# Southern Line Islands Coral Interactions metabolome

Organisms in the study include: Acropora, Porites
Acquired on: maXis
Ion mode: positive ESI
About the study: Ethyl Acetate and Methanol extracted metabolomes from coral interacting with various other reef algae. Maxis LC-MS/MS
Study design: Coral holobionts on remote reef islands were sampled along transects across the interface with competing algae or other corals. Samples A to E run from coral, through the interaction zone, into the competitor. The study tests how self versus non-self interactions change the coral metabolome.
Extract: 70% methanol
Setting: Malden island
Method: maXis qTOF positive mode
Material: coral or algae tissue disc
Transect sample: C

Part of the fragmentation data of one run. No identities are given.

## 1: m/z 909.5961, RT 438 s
m/z = 639.399,640.407,293.174,639.464,715.411,291.125,323.184,419.101,275.122,762.970
height = 100,93,61,44,28,26,23,23,22,22

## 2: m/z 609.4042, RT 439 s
m/z = 124.050,391.273,258.085,179.113,182.082,356.241,350.174,409.182,217.244,155.071
height = 100,93,87,82,82,82,80,80,79,77

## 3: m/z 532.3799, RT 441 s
m/z = 473.299,104.109,474.298,532.383,471.285,335.172,134.992,447.284,387.307,165.092
height = 100,59,30,22,21,18,18,18,17,17

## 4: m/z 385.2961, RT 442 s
m/z = 385.292,266.888,192.072,229.969,244.115,324.321,188.017,107.078,130.958,151.143
height = 100,28,27,26,24,24,23,22,21,21

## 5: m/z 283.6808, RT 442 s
m/z = 207.038,252.128,144.822,196.974,209.079,138.093,201.017,241.229,146.094,164.921
height = 100,93,84,82,80,79,77,77,75,75

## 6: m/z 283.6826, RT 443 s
m/z = 145.069,120.999,97.099,237.110,136.114,212.028,107.086,169.186,137.096,124.074
height = 100,84,70,66,65,65,64,61,59,58

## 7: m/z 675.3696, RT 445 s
m/z = 349.177,297.242,392.314,237.144,194.876,388.255,409.682,374.289,240.093,181.087
height = 100,20,16,14,14,13,13,12,12,12

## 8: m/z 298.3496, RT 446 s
m/z = 139.060,109.097,162.942,225.886,147.875,253.987,198.965,105.106,164.983,231.945
height = 100,89,81,79,77,77,75,74,74,74

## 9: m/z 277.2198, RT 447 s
m/z = 121.103,105.076,162.944,119.090,216.922,121.066,150.093,181.058,232.111,149.135
height = 100,83,80,67,62,58,58,58,56,54

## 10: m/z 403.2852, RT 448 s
m/z = 403.283,359.336,125.063,147.114,158.105,213.076,208.136,281.160,298.046,126.067
height = 100,66,63,62,61,56,55,55,53,52

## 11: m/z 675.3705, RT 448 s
m/z = 349.176,350.182,116.074,347.229,376.379,351.179,115.079,190.064,399.199,672.443
height = 100,31,13,12,9,9,8,8,8,8

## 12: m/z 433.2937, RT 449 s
m/z = 261.138,181.124,137.100,357.173,136.047,139.077,378.873,158.967,415.288,153.023
height = 100,77,76,76,73,73,73,67,67,66

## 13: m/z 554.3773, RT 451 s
m/z = 552.283,300.187,386.176,452.366,117.095,167.114,389.657,159.130,455.270,454.251
height = 100,97,93,93,90,90,90,89,82,79

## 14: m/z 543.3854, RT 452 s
m/z = 258.281,541.331,229.158,269.009,292.172,117.095,215.123,485.305,232.105,323.141
height = 100,74,72,69,67,64,63,63,60,60

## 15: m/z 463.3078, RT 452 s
m/z = 463.307,307.155,461.367,261.103,262.182,429.337,156.111,230.888,427.085,181.117
height = 100,82,69,62,58,58,55,54,54,53

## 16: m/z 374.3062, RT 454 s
m/z = 231.090,264.128,281.099,165.095,295.077,313.183,315.187,307.161,109.103,196.120
height = 100,97,90,85,83,83,83,81,79,78

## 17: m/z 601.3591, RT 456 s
m/z = 325.177,299.163,326.182,300.161,209.128,151.150,327.198,303.137,555.510,109.105
height = 100,42,28,21,16,12,12,11,11,10

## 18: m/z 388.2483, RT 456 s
m/z = 341.182,149.021,249.069,121.102,274.172,193.083,134.097,131.003,148.083,127.090
height = 100,98,61,56,54,52,48,47,47,45

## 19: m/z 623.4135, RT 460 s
m/z = 623.410,325.175,621.424,298.338,605.395,326.186,179.105,295.180,305.121,173.131
height = 100,99,34,25,25,21,19,19,19,18

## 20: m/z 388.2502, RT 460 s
m/z = 341.175,325.173,109.099,372.332,145.038,149.094,189.047,323.195,231.935,130.073
height = 100,86,81,79,78,72,72,68,67,62

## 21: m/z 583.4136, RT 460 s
m/z = 251.121,297.750,135.117,275.178,185.097,527.383,240.179,443.398,529.359,217.121
height = 100,78,70,70,66,65,63,63,62,61

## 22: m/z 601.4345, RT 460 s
m/z = 159.121,235.151,374.305,161.868,377.194,121.099,521.329,325.256,361.221,105.067
height = 100,76,67,65,65,62,62,60,59,58

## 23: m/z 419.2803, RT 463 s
m/z = 419.278,208.168,127.038,318.944,417.296,195.132,215.821,291.217,357.249,345.194
height = 100,57,49,49,49,44,43,43,41,41

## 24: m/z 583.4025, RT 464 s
m/z = 583.396,325.179,581.392,581.347,175.138,279.231,282.152,331.249,398.225,237.120
height = 100,65,30,29,28,23,22,22,21,20

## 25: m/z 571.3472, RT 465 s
m/z = 208.130,418.218,331.209,209.134,291.149,283.216,326.258,277.215,268.869,180.092
height = 100,85,79,77,72,64,64,61,60,59

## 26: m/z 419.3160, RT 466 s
m/z = 417.302,345.249,173.099,174.135,289.145,353.197,243.177,320.902,150.943,341.241
height = 100,62,56,54,52,52,51,49,48,48

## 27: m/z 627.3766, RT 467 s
m/z = 325.176,625.308,326.180,552.270,566.423,317.218,144.071,422.993,535.476,502.070
height = 100,25,19,11,9,8,8,7,7,7

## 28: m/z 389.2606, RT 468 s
m/z = 95.091,128.061,135.050,311.196,267.165,262.177,202.099,203.151,370.272,136.079
height = 100,97,95,93,90,86,85,85,83,81

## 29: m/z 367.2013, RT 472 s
m/z = 109.103,367.199,307.102,271.109,263.198,285.158,122.105,224.103,227.067,137.134
height = 100,55,53,52,50,50,49,48,48,47

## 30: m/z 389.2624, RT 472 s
m/z = 145.061,123.076,289.084,331.198,200.053,326.222,363.221,187.142,263.152,120.083
height = 100,80,77,77,67,67,67,65,65,64

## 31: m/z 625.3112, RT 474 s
m/z = 552.274,623.251,374.305,349.209,244.153,247.169,623.424,312.170,247.110,515.151
height = 100,94,92,83,72,69,68,63,62,62

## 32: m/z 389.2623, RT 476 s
m/z = 343.194,387.237,177.052,113.098,344.199,271.205,351.226,277.093,211.183,295.119
height = 100,34,25,24,23,22,22,22,21,21

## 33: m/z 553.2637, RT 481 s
m/z = 419.185,551.347,551.262,263.239,463.327,534.247,175.161,293.132,515.227,123.076
height = 100,100,86,75,73,73,72,72,69,68

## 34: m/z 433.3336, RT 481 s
m/z = 344.196,137.133,319.200,349.207,102.005,343.235,347.219,344.233,416.347,253.121
height = 100,84,83,79,76,73,73,71,71,69

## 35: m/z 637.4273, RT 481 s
m/z = 635.370,337.139,316.860,403.841,415.316,505.349,237.150,316.159,203.028,293.285
height = 100,54,51,51,50,50,49,49,48,47

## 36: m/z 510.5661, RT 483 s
m/z = 492.553,258.281,107.086,401.150,281.187,434.238,275.079,205.041,508.329,257.083
height = 100,84,59,57,56,55,54,53,53,52

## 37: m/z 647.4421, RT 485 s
m/z = 343.196,344.201,327.210,362.201,195.099,345.200,361.203,126.047,645.454,226.182
height = 100,37,23,22,20,16,15,13,12,12

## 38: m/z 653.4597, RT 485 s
m/z = 349.210,350.216,415.195,328.228,323.185,403.278,421.277,252.221,332.203,319.097
height = 100,44,26,21,19,15,14,14,14,13

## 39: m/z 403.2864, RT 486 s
m/z = 401.303,344.187,319.186,241.118,394.240,207.064,222.138,304.159,346.239,165.131
height = 100,62,58,52,52,44,44,44,44,43

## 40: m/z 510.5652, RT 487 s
m/z = 510.558,507.322,492.549,180.983,263.201,373.220,104.106,207.164,258.287,183.104
height = 100,23,21,20,20,19,18,18,18,17

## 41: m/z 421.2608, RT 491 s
m/z = 290.202,419.273,149.130,421.256,101.878,130.999,139.034,172.111,137.138,289.202
height = 100,80,77,68,67,60,59,57,55,55

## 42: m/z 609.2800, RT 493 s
m/z = 609.271,591.263,291.124,577.261,605.917,567.287,293.172,269.225,297.157,178.095
height = 100,52,36,36,36,35,33,31,29,28

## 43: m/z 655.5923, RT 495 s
m/z = 339.287,335.219,340.286,226.943,336.215,653.404,337.269,337.222,342.219,339.241
height = 100,38,30,25,19,17,16,15,13,13

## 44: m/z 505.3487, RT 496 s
m/z = 503.308,503.244,503.370,335.230,333.210,135.082,457.319,237.080,335.179,444.379
height = 100,95,78,75,72,70,67,64,64,63

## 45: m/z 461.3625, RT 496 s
m/z = 461.361,459.339,459.293,149.061,191.028,289.153,325.061,363.221,164.147,137.096
height = 100,74,58,51,51,49,48,48,46,45

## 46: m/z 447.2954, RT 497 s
m/z = 445.328,335.217,445.256,354.976,193.085,358.148,383.291,225.120,139.112,347.187
height = 100,81,57,48,46,46,46,45,45,45

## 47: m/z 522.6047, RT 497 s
m/z = 520.304,389.303,406.746,157.023,234.976,217.050,321.206,112.994,480.338,223.136
height = 100,78,74,70,70,68,64,62,62,61

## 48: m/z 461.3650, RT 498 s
m/z = 461.368,401.299,459.251,373.344,443.349,208.142,133.097,99.079,167.124,279.196
height = 100,63,59,58,58,52,46,45,45,45

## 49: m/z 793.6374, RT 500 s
m/z = 250.175,221.176,408.314,236.162,184.070,266.174,475.297,124.123,249.176,477.182
height = 100,61,51,40,33,30,25,25,24,24

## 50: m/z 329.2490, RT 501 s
m/z = 287.192,154.037,299.222,239.094,261.109,109.102,199.069,220.084,284.148,323.198
height = 100,98,98,94,88,87,87,87,85,85

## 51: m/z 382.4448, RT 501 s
m/z = 382.442,295.192,123.081,237.110,313.207,186.220,334.262,187.147,363.179,375.295
height = 100,35,21,21,21,17,17,16,16,16

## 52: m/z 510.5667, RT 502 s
m/z = 510.560,286.313,257.252,255.279,197.116,282.317,508.322,258.185,492.554,124.077
height = 100,11,9,9,8,7,7,6,6,6

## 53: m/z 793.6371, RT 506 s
m/z = 221.175,250.177,408.306,266.173,362.303,236.160,222.180,251.181,249.170,248.161
height = 100,87,27,24,24,23,12,11,11,11

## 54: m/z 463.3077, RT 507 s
m/z = 461.356,443.351,373.345,207.141,193.093,444.354,354.403,293.162,195.093,349.266
height = 100,53,49,47,44,42,40,36,35,35

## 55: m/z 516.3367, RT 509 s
m/z = 248.127,456.311,202.118,344.183,404.200,400.241,501.396,250.192,431.336,266.139
height = 100,57,51,42,40,31,28,27,26,26

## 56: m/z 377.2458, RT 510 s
m/z = 313.204,331.216,339.237,121.065,209.079,232.135,278.197,137.126,209.039,207.098
height = 100,95,85,55,55,55,55,53,53,52

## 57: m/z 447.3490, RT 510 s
m/z = 445.350,445.323,377.238,445.275,179.100,387.276,445.226,313.206,263.162,321.205
height = 100,84,81,81,72,62,50,48,47,46

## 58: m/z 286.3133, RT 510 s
m/z = 284.295,102.091,115.053,116.108,148.122,119.091,229.074,139.082,145.100,159.115
height = 100,59,36,35,34,30,30,30,30,30

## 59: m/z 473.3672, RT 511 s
m/z = 473.366,125.137,307.105,471.355,187.109,373.297,255.121,121.100,137.063,174.078
height = 100,30,29,28,25,25,24,23,22,22

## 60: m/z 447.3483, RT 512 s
m/z = 445.328,377.243,333.279,445.297,445.364,445.228,220.144,293.255,256.120,177.084
height = 100,78,71,48,44,41,40,38,35,34

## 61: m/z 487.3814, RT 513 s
m/z = 485.358,485.299,377.249,485.398,163.089,176.114,365.250,227.093,314.104,145.040
height = 100,63,60,60,49,44,44,44,40,38

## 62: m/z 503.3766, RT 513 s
m/z = 501.395,123.041,319.183,272.225,417.308,443.341,163.071,183.067,161.059,340.228
height = 100,72,58,48,45,40,39,38,37,36

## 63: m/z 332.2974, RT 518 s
m/z = 266.116,109.099,137.112,94.063,161.046,259.113,184.113,145.098,203.156,317.163
height = 100,95,87,85,85,85,74,69,67,66

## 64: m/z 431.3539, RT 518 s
m/z = 431.350,305.243,229.125,133.924,263.134,371.283,123.079,185.078,362.244,429.290
height = 100,36,35,32,32,32,31,31,31,31

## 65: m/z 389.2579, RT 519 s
m/z = 389.252,109.103,365.242,387.234,315.198,123.043,135.115,345.131,386.376,387.195
height = 100,15,15,15,14,13,13,13,13,13

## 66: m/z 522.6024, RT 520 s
m/z = 251.123,320.356,490.437,195.139,479.276,463.306,131.008,347.223,183.117,235.914
height = 100,92,90,87,87,84,82,82,81,81

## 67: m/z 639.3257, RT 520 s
m/z = 279.152,535.271,637.422,579.262,226.944,580.286,80.922,333.305,356.147,244.168
height = 100,80,78,57,55,53,51,51,51,49

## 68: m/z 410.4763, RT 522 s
m/z = 410.471,121.102,147.121,62.894,380.355,243.137,203.043,125.101,125.128,158.112
height = 100,10,7,6,6,6,6,5,5,5

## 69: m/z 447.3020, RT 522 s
m/z = 445.333,201.048,309.185,387.283,125.099,440.140,109.112,158.964,265.146,329.206
height = 100,68,68,67,66,65,63,63,63,63

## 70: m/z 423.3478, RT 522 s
m/z = 421.222,123.081,169.096,307.225,423.348,168.170,295.143,197.044,204.987,281.097
height = 100,65,50,49,47,45,43,41,41,41

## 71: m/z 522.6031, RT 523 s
m/z = 481.243,482.238,293.141,187.101,335.201,277.175,437.238,296.156,269.310,121.100
height = 100,87,79,72,72,71,71,68,67,64

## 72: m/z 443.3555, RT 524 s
m/z = 443.351,441.350,123.041,347.279,441.273,424.247,399.241,97.108,193.158,252.205
height = 100,59,46,31,30,26,25,25,25,25

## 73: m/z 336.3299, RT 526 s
m/z = 95.085,121.103,111.081,137.134,177.165,194.168,150.141,139.109,88.927,161.137
height = 100,79,75,71,55,50,48,47,46,46

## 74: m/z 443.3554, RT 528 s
m/z = 441.355,312.085,124.119,232.141,310.235,238.255,381.131,386.223,375.136,346.196
height = 100,62,58,58,53,52,50,49,48,47

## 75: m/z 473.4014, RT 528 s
m/z = 473.398,116.052,361.155,471.337,471.379,141.095,173.129,261.151,123.088,429.386
height = 100,47,44,36,34,22,22,22,21,21

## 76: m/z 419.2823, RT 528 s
m/z = 419.277,191.182,361.182,417.301,233.149,191.110,401.321,359.262,332.249,235.107
height = 100,93,77,77,64,54,53,50,49,48

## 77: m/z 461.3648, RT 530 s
m/z = 249.176,459.354,401.223,443.356,459.338,221.113,120.986,315.219,178.095,444.346
height = 100,96,88,82,82,71,68,67,62,60

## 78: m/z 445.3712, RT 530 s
m/z = 443.349,313.176,137.138,443.294,131.067,320.859,264.853,329.140,297.108,321.208
height = 100,43,40,38,37,37,36,34,33,33

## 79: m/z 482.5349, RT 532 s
m/z = 482.528,254.284,464.524,227.258,480.524,465.509,237.107,255.288,137.135,158.967
height = 100,26,16,8,8,7,6,6,6,6

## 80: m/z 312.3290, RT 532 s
m/z = 312.330,107.088,235.165,228.075,109.099,124.043,228.231,173.073,174.070,185.073
height = 100,28,28,26,23,22,20,20,20,20

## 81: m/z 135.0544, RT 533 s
m/z = 121.091,107.070,122.094,120.079,115.965
height = 100,44,42,41,30

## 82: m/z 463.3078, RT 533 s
m/z = 463.302,461.351,461.277,221.113,259.248,441.345,376.164,259.139,260.111,245.075
height = 100,25,21,20,20,20,17,16,16,16

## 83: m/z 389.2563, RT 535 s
m/z = 389.251,125.023,121.106,173.110,161.069,181.103,171.120,123.074,249.106,331.191
height = 100,23,21,21,21,21,19,18,18,18

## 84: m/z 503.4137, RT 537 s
m/z = 365.177,107.088,459.352,193.081,443.369,501.393,302.215,123.044,415.313,439.317
height = 100,99,99,87,86,85,75,68,68,68

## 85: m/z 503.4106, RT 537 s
m/z = 503.403,485.401,501.394,415.398,109.099,235.056,441.414,486.400,444.321,457.409
height = 100,79,48,34,30,29,28,27,27,26

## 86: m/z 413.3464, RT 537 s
m/z = 410.470,135.085,411.478,348.307,173.102,177.089,107.088,123.116,127.151,209.128
height = 100,36,35,35,33,31,29,29,29,29

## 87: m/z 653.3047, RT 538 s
m/z = 566.285,653.297,593.287,567.291,650.424,478.287,597.513,367.230,565.286,451.410
height = 100,38,34,26,26,25,23,21,21,19

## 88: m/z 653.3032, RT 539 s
m/z = 566.290,653.295,567.325,594.288,565.274,551.274,593.280,622.265,621.273,453.179
height = 100,92,89,60,56,51,51,48,45,41

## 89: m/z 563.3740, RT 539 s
m/z = 503.243,531.242,451.225,561.448,561.414,560.413,504.248,449.332,288.917,451.270
height = 100,66,50,50,45,45,39,35,33,33

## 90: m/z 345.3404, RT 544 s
m/z = 171.099,273.165,147.119,111.081,137.131,145.098,245.099,289.152,200.087,343.189
height = 100,89,87,74,70,68,68,64,62,58

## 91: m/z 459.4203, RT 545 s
m/z = 459.420,401.294,457.287,457.367,394.244,251.128,139.121,349.266,275.162,265.243
height = 100,62,56,55,44,42,41,41,40,37

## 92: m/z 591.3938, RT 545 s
m/z = 589.461,589.362,589.467,589.394,193.079,491.385,299.322,462.261,489.407,95.089
height = 100,82,58,51,50,50,49,46,46,45

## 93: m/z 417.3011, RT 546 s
m/z = 344.713,158.097,97.069,136.121,293.088,231.145,111.115,203.100,309.171,323.234
height = 100,92,87,87,87,85,80,80,80,80

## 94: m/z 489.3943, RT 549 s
m/z = 487.379,489.396,361.199,487.404,403.221,486.355,418.263,487.236,269.146,125.032
height = 100,80,64,55,50,49,47,45,42,42

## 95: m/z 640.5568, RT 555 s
m/z = 640.551,297.200,335.196,277.133,108.091,543.502,193.091,350.163,195.169,443.364
height = 100,33,28,23,23,21,20,20,19,19

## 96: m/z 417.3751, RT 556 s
m/z = 417.370,415.286,123.079,216.032,165.059,401.323,295.153,303.278,372.240,253.188
height = 100,20,20,15,14,14,13,13,13,13

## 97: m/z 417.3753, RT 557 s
m/z = 315.156,199.097,415.238,415.311,277.156,359.215,159.004,179.071,398.293,289.213
height = 100,93,91,87,80,80,72,66,64,62

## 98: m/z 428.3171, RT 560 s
m/z = 109.100,110.106,151.143,114.088,343.192,387.233,361.160,149.095,175.071,351.374
height = 100,45,37,35,33,33,33,32,32,32

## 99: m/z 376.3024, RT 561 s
m/z = 374.385,374.230,367.840,289.183,123.040,216.163,135.050,158.107,273.141,189.156
height = 100,96,93,88,78,72,67,67,67,66

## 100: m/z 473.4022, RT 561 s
m/z = 172.117,471.336,471.378,360.328,417.209,211.095,256.757,164.080,301.167,321.162
height = 100,73,70,65,61,44,43,41,41,39

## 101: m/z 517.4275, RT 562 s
m/z = 515.443,517.429,515.371,457.350,334.211,515.310,514.549,456.384,514.486,178.129
height = 100,63,39,24,21,19,17,16,16,16

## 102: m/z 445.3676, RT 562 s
m/z = 443.343,158.964,153.092,347.182,191.080,235.132,443.285,149.109,195.096,388.208
height = 100,94,78,75,71,71,71,67,66,66

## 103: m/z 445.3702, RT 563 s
m/z = 443.299,443.352,443.263,415.273,387.317,169.044,417.246,273.178,109.066,386.278
height = 100,64,54,48,45,42,40,38,38,38

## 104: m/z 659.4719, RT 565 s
m/z = 657.537,657.498,657.408,657.387,531.445,657.484,326.334,137.096,657.522,168.041
height = 100,96,93,82,69,69,67,61,61,60

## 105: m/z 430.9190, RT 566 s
m/z = 158.965,429.285,429.371,429.258,311.313,429.250,265.226,303.191,90.977,169.085
height = 100,38,35,34,32,32,28,28,28,28

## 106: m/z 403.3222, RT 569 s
m/z = 401.267,203.105,272.130,135.935,387.179,317.240,95.085,345.172,401.200,401.307
height = 100,58,54,53,50,46,44,44,44,44

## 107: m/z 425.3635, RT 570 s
m/z = 425.357,97.100,217.200,165.054,223.151,125.094,133.101,357.317,386.173,171.123
height = 100,15,15,15,15,13,13,13,13,13

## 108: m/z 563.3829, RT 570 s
m/z = 563.378,226.949,520.582,560.439,561.436,501.319,561.351,223.130,528.514,139.079
height = 100,78,62,51,50,36,32,31,29,28

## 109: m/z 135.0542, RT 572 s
m/z = 121.090,120.080,106.065,93.058,47.970,125.041
height = 100,31,30,27,16,8

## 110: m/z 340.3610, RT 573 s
m/z = 340.356,125.108,135.117,155.104,88.077,133.979,177.140,338.252,189.127,203.846
height = 100,10,10,10,10,9,9,9,9,9

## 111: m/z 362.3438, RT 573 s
m/z = 111.008,193.080,71.890,104.969,158.962,174.051,275.198,109.108,223.089,307.145
height = 100,85,83,82,80,78,78,77,77,77

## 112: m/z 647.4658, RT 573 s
m/z = 647.460,645.502,644.529,441.290,644.495,235.128,96.036,281.133,517.512,111.115
height = 100,31,23,20,16,16,14,13,13,12

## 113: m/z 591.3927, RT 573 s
m/z = 589.468,589.430,320.868,315.205,335.224,523.317,307.197,442.259,305.140,364.292
height = 100,70,50,41,40,39,38,36,33,33

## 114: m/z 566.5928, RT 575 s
m/z = 520.583,564.380,226.953,563.385,521.584,282.315,524.326,151.151,522.592,564.642
height = 100,83,68,62,61,34,33,30,26,24

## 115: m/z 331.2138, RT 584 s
m/z = 329.285,329.184,273.152,200.126,220.102,171.032,268.271,120.081,92.061,123.083
height = 100,96,95,87,82,79,79,77,73,73

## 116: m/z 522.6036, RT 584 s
m/z = 520.330,520.456,464.513,381.288,268.292,391.223,347.279,520.546,151.151,485.364
height = 100,96,90,84,81,80,76,74,73,73

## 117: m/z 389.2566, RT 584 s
m/z = 387.234,180.111,387.312,308.989,341.208,129.061,206.243,145.117,149.023,177.087
height = 100,52,48,46,45,40,40,39,39,38

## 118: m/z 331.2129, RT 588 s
m/z = 121.106,91.061,285.301,187.028,197.117,256.136,240.781,48.035,191.182,329.213
height = 100,93,88,80,80,80,79,77,73,73
